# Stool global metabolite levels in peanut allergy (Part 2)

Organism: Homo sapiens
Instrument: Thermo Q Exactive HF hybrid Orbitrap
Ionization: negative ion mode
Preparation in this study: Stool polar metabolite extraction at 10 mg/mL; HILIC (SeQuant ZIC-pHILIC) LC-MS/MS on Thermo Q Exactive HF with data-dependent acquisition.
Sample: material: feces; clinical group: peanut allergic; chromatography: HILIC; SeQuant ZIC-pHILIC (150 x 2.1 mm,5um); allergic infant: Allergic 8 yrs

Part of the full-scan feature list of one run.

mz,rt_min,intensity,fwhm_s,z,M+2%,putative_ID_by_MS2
174.9853,0.08,5.8e5,8,-,-,
89.0087,0.10,3.7e5,7,-,-,
130.0864,0.12,7.1e6,7,1,-,
91.0026,0.12,5.2e6,15,-,-,
116.0707,0.12,4.8e6,7,1,-,
176.0711,0.12,4.8e6,4,1,-,
88.0394,0.12,3.7e6,9,1,-,
96.9688,0.12,8.4e5,5,-,-,
102.0551,0.12,7.8e5,6,1,-,
125.0349,0.12,7.1e5,7,-,-,
255.2329,0.12,5.0e5,13,1,-,
124.0397,0.12,4.8e5,7,-,-,
98.0238,0.12,4.0e5,22,-,-,
128.0346,0.12,3.4e5,5,-,-,
150.0554,0.12,3.4e5,9,1,-,
135.0444,0.12,3.4e5,5,-,-,
87.0441,0.14,4.2e6,10,1,16,
111.0190,0.14,3.6e6,12,1,-,
84.0081,0.14,1.7e6,7,1,-,
101.0598,0.14,1.3e6,10,1,1,
73.0284,0.14,8.2e5,10,-,-,
157.1228,0.14,6.0e5,28,-,-,
143.1071,0.14,5.5e5,22,1,-,
115.0756,0.14,4.1e5,22,-,-,
114.0552,0.14,3.8e5,9,1,-,
91.0389,0.16,6.2e5,9,-,-,
106.0400,0.27,1.3e6,10,-,-,
233.1658,0.38,1.7e6,154,-,-,
106.0401,1.18,3.2e5,17,1,2,
146.9651,1.29,6.3e5,137,-,-,
188.9389,1.72,4.9e5,131,-,-,
144.9746,2.13,7.5e5,140,1,-,
91.0210,2.22,2.6e6,186,-,-,
93.0335,2.22,4.1e5,151,-,-,
100.9846,2.41,1.1e6,145,-,-,
94.9795,2.46,1.6e6,161,-,-,
166.0537,2.46,5.6e5,142,-,-,
219.1752,2.64,1.3e6,171,-,-,
493.3359,2.66,3.7e5,13,1,4,
280.2409,2.66,3.6e5,13,-,-,
465.3047,2.69,1.0e7,12,1,3,
278.2253,2.72,2.9e6,15,2,-,
557.4581,2.72,5.3e5,15,1,-,
279.7348,2.72,4.3e5,13,-,-,
339.1998,2.76,1.9e6,12,1,3,
337.3112,2.76,7.9e5,12,1,-,
276.2097,2.76,4.0e5,14,2,-,
281.1644,2.76,3.4e5,16,1,-,
555.4421,2.76,3.3e5,17,1,-,
283.2643,2.78,3.2e7,16,1,1,
325.1843,2.78,6.5e6,12,1,3,C18H29O3S-
277.2175,2.78,2.1e6,20,2,-,
309.2799,2.78,9.4e5,14,1,-,
241.1174,2.78,8.5e5,14,2,-,
248.1252,2.78,4.4e5,17,2,-,
265.1479,2.78,4.4e5,11,-,-,
327.2329,2.78,4.3e5,17,1,-,
287.2303,2.78,4.3e5,14,2,-,
311.2957,2.78,4.1e5,14,1,-,
329.2484,2.78,3.9e5,14,1,-,
286.2225,2.78,3.6e5,17,2,-,
339.3266,2.78,3.2e5,14,1,-,
281.2487,2.81,4.7e7,16,1,-,
311.1688,2.81,1.1e7,14,1,2,C11-LAS; C17H28O3S [M-H]-
297.1530,2.81,5.9e6,12,1,3,
269.2488,2.81,5.8e6,14,1,-,
305.2486,2.81,1.5e6,14,1,-,
308.1375,2.81,6.5e5,17,2,-,
255.1579,2.81,5.0e5,14,1,-,
255.3049,2.81,4.8e5,9,1,-,
300.1218,2.81,4.4e5,14,2,-,
307.2642,2.81,4.0e5,20,1,-,
286.2468,2.81,4.0e5,18,-,-,
295.2640,2.81,3.8e5,16,1,-,
255.2330,2.84,7.0e7,16,1,1,
279.2332,2.84,1.6e7,18,1,-,
281.1631,2.84,3.7e5,16,1,-,
267.2330,2.87,6.7e5,14,1,-,
255.1598,2.87,5.9e5,14,1,-,
308.1191,2.87,3.9e5,16,2,-,
411.1845,2.87,3.6e5,12,1,-,
241.2173,2.90,2.8e7,16,1,1,
253.2174,2.90,7.4e6,14,1,-,
285.2435,2.90,2.4e6,18,-,-,
303.2328,2.90,7.1e5,18,-,-,
254.1889,2.90,4.9e5,19,2,-,
303.1964,2.90,4.8e5,12,1,-,
315.1270,2.90,4.2e5,16,2,-,
255.3085,2.90,3.7e5,17,-,-,
316.1346,2.90,3.6e5,25,2,-,
299.2592,2.93,2.6e7,16,1,1,
271.2281,2.93,1.1e7,17,1,1,
227.2015,2.93,8.1e6,13,1,-,
297.2436,2.93,6.5e6,14,1,-,
321.2434,2.93,4.5e6,13,1,1,
295.2279,2.93,2.1e6,13,1,-,
239.2015,2.93,1.7e6,13,1,-,
322.2751,2.93,8.9e5,16,1,-,
247.1356,2.93,8.2e5,17,2,-,
269.2123,2.93,7.0e5,14,1,-,
253.1811,2.93,6.4e5,20,2,-,
267.1514,2.93,4.9e5,17,2,-,
293.2123,2.93,3.5e5,14,-,-,
298.2750,2.93,3.5e5,15,-,-,
266.1887,2.93,3.3e5,20,2,-,
515.2289,2.95,6.3e6,12,1,4,
199.1700,2.95,2.1e6,12,1,-,
299.2019,2.95,1.5e6,15,1,-,
257.1759,2.95,1.4e6,12,1,-,
213.1857,2.95,1.3e6,10,1,-,
240.1276,2.95,9.7e5,12,2,-,
225.1858,2.95,8.1e5,11,1,51,
371.2440,2.95,4.8e5,15,1,-,
337.2385,2.95,4.3e5,17,1,-,
239.1198,2.95,4.3e5,12,2,-,
267.1964,2.95,4.2e5,16,2,-,
241.1809,2.95,3.4e5,16,-,-,
275.1942,2.95,3.4e5,27,2,-,
313.2386,2.98,5.5e6,15,1,-,
240.1730,2.98,6.0e5,20,2,-,
413.2003,2.98,4.5e5,18,1,-,
262.1861,2.98,4.4e5,25,2,-,
185.1542,2.98,4.1e5,13,-,-,
369.2281,2.98,3.7e5,37,1,-,
267.1331,2.98,3.7e5,16,2,-,
335.2226,2.98,3.3e5,16,-,-,
227.0575,3.02,5.1e5,8,2,-,
254.1253,3.02,3.8e5,18,2,-,
315.2541,3.05,4.0e6,15,1,-,
171.1385,3.05,1.2e6,13,-,-,
239.1651,3.05,7.8e5,21,2,-,
233.1198,3.05,4.6e5,16,2,-,
227.1199,3.08,6.8e7,16,2,-,
455.2079,3.08,6.2e6,15,1,3,
455.2474,3.08,3.3e6,13,1,3,
228.1178,3.08,2.3e6,15,2,-,
373.2748,3.08,1.4e6,16,1,-,
255.1331,3.08,1.3e6,18,2,-,
441.2280,3.08,7.0e5,16,1,-,
261.1784,3.08,6.7e5,24,2,-,
228.1602,3.08,6.4e5,13,1,-,
305.1759,3.08,5.7e5,15,1,-,
471.2025,3.08,4.4e5,18,1,-,
252.1732,3.08,3.9e5,22,-,-,
262.1450,3.08,3.7e5,13,1,-,
157.1228,3.11,1.7e6,11,1,-,
226.1122,3.11,9.7e5,15,2,-,
179.0908,3.11,7.5e5,13,2,-,
387.2540,3.11,5.9e5,18,1,-,
227.1827,3.11,5.8e5,11,2,-,
331.1222,3.11,5.8e5,15,1,-,
238.1572,3.11,4.7e5,27,2,-,
227.0595,3.11,4.6e5,11,-,-,
359.1897,3.11,3.8e5,16,-,-,
226.1575,3.11,3.5e5,22,2,-,
275.1489,3.11,3.5e5,33,2,-,
375.2908,3.14,1.8e7,18,1,-,
459.2387,3.17,1.4e6,16,1,-,
293.1401,3.17,8.2e5,24,-,-,
214.1446,3.20,1.6e6,12,1,-,
297.1133,3.20,7.3e5,18,-,-,
389.2703,3.23,4.1e7,14,1,-,
143.1069,3.23,1.1e7,11,1,-,
213.1041,3.23,5.8e6,14,2,-,
155.1070,3.23,4.1e6,12,2,-,
247.1624,3.23,1.3e6,26,2,-,
353.2333,3.23,8.6e5,20,1,-,
245.9357,3.23,8.4e5,12,-,-,
248.1704,3.23,6.8e5,26,2,-,
246.1547,3.23,6.4e5,24,-,-,
260.1705,3.23,5.5e5,22,-,-,
418.2133,3.23,5.0e5,16,1,-,
225.1494,3.23,4.2e5,24,2,-,
305.1185,3.23,3.7e5,18,1,-,
377.2970,3.23,3.3e5,18,-,-,
263.1301,3.23,3.3e5,14,2,-,
329.2334,3.26,5.6e6,12,1,-,
311.2229,3.26,1.4e6,31,1,-,
447.3115,3.26,7.1e5,20,1,-,
367.2128,3.26,5.7e5,18,-,-,
427.2160,3.26,5.5e5,16,-,-,
187.0882,3.26,3.7e5,18,-,-,
435.2747,3.26,3.4e5,18,1,-,
372.2752,3.29,6.0e5,13,-,-,
191.0709,3.29,4.9e5,11,-,-,
212.1414,3.29,4.6e5,28,2,-,
211.1448,3.29,4.5e5,11,-,-,
331.2488,3.29,4.3e5,11,-,-,
275.1305,3.29,3.7e5,18,2,-,
224.1417,3.29,3.5e5,26,-,-,
232.1011,3.29,3.4e5,11,-,-,
391.1488,3.32,2.2e6,21,1,-,
403.2697,3.32,1.7e6,11,1,-,
465.3219,3.32,9.6e5,23,1,-,
445.1901,3.32,7.0e5,17,1,-,
313.1082,3.32,6.3e5,13,-,-,
327.2178,3.32,6.1e5,25,-,-,
781.5617,3.32,4.3e5,11,1,-,
199.0882,3.32,4.1e5,19,-,-,
187.0065,3.35,6.8e6,11,1,3,
